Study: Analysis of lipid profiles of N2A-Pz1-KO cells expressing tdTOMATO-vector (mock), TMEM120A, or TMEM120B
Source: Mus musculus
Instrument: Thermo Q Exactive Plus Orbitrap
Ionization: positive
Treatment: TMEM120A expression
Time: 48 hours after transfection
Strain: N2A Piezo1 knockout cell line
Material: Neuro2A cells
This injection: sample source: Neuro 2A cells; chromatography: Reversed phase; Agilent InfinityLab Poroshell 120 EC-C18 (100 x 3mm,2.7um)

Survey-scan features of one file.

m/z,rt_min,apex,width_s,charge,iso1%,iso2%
980.8831,16.93,1.7e5,14,-,-,-
909.8081,16.94,4.4e5,11,-,-,-
852.8355,16.96,8.0e5,12,-,-,-
765.7319,16.96,5.8e5,12,-,-,-
523.4714,16.96,2.2e5,10,1,32,-
880.8582,16.96,1.8e5,10,-,-,-
854.8425,16.96,1.5e5,9,1,23,-
866.8521,16.96,7.4e5,12,-,-,-
908.8047,16.96,6.6e5,11,-,-,-
811.7912,16.96,2.5e5,4,1,35,-
785.7682,16.96,2.5e5,11,-,-,-
939.8395,16.96,2.3e5,16,-,-,-
869.7548,16.97,9.1e4,12,1,58,-
538.5268,16.98,3.8e5,12,-,-,-
966.9040,16.98,1.6e5,11,1,62,-
913.7604,16.98,9.0e4,12,1,85,-
878.8509,16.99,8.4e5,12,1,63,-
791.7473,16.99,5.1e5,12,1,61,-
918.7805,16.99,1.0e5,12,-,-,-
858.7894,17.00,4.4e5,12,1,59,-
837.8092,17.00,4.1e5,11,1,31,13
535.5078,17.00,3.9e5,12,-,-,-
938.8364,17.00,3.4e5,17,-,-,-
934.8202,17.00,1.2e5,12,-,-,-
892.8674,17.02,7.8e5,12,1,68,23
563.5390,17.02,5.3e5,11,1,39,-
811.7862,17.02,3.1e5,13,-,-,-
619.5414,17.02,2.5e5,9,1,45,-
673.5909,17.02,1.4e5,9,1,46,-
720.6547,17.02,9.3e4,8,-,-,-
904.8664,17.03,3.0e5,11,1,66,-
668.6339,17.03,2.2e5,6,1,61,-
536.5112,17.03,1.7e5,12,-,-,-
549.4871,17.03,1.1e5,13,-,-,-
793.7544,17.03,1.1e5,10,-,-,-
718.6488,17.04,4.9e5,10,1,54,-
693.6265,17.04,2.3e5,10,1,19,-
983.8655,17.04,1.1e5,19,1,41,-
839.7448,17.05,5.7e5,12,1,56,17
918.8829,17.05,3.2e5,12,1,71,-
863.8244,17.05,1.9e5,14,-,-,-
817.7627,17.05,1.7e5,11,1,59,-
614.5861,17.05,1.3e5,10,-,-,-
589.5545,17.05,1.1e5,10,1,56,-
884.8050,17.06,7.4e5,12,1,70,-
1008.8781,17.07,1.1e5,17,-,-,-
889.7607,17.07,1.1e5,10,1,76,-
716.6334,17.08,2.9e5,14,1,63,-
372.3607,17.08,9.3e4,17,-,-,-
917.8344,17.08,2.3e5,14,-,-,-
933.7866,17.09,9.2e4,16,1,68,-
797.7773,17.10,2.3e5,12,-,-,-
641.6626,17.10,1.4e5,10,1,24,-
916.8310,17.11,3.3e5,14,-,-,-
924.8843,17.11,1.4e5,11,1,25,-
936.8938,17.12,6.4e5,11,1,63,-
922.8780,17.12,6.1e5,12,-,-,-
982.8625,17.12,1.9e5,18,-,-,-
857.7553,17.13,7.8e5,12,1,59,-
796.7740,17.13,3.9e5,11,-,-,-
865.7605,17.13,1.4e5,16,-,-,-
832.8580,17.14,1.5e5,11,1,61,-
882.8338,17.15,1.2e5,14,-,-,-
579.5338,17.15,1.1e5,13,1,39,-
678.6172,17.15,9.6e4,15,-,-,-
589.9469,17.15,8.6e4,76,-,-,-
938.9000,17.15,1.5e5,10,-,-,-
907.8477,17.16,6.5e5,12,-,-,-
923.8814,17.16,4.0e5,12,-,-,-
962.9093,17.17,8.2e5,12,1,65,26
694.6490,17.17,3.8e5,10,1,54,16
1009.8814,17.17,8.6e4,16,-,-,-
948.8935,17.18,8.6e5,11,1,66,23
822.7895,17.18,7.0e5,13,1,54,16
955.8503,17.18,1.8e5,16,-,-,-
881.8248,17.20,6.8e5,12,-,-,-
367.3354,17.20,3.6e5,12,1,35,-
975.9124,17.21,3.4e5,11,1,35,-
911.7929,17.21,2.1e5,10,-,-,-
673.5785,17.21,1.1e5,11,-,-,-
848.8052,17.22,3.9e5,13,1,63,-
669.6260,17.22,1.8e5,10,-,-,-
974.9092,17.23,4.7e5,11,-,-,-
988.9247,17.23,4.1e5,11,1,78,29
954.8466,17.23,2.7e5,16,-,-,-
693.6362,17.25,7.3e5,12,-,-,-
935.8021,17.26,2.3e5,11,1,64,22
910.8204,17.27,6.5e5,24,-,-,-
697.5884,17.27,1.4e5,9,1,57,-
1001.9280,17.27,9.7e4,12,-,-,-
659.5726,17.28,2.8e5,9,-,-,-
381.3508,17.28,1.2e5,12,-,-,-
720.6646,17.28,1.0e5,10,-,-,-
940.8518,17.28,5.1e5,16,-,-,-
915.7756,17.28,8.6e4,21,-,-,-
911.8239,17.29,4.9e5,23,-,-,-
625.9676,17.29,1.8e5,437,-,-,-
874.8206,17.29,1.2e5,20,-,-,-
1000.9252,17.29,1.1e5,13,-,-,-
817.7510,17.30,2.8e5,10,-,-,-
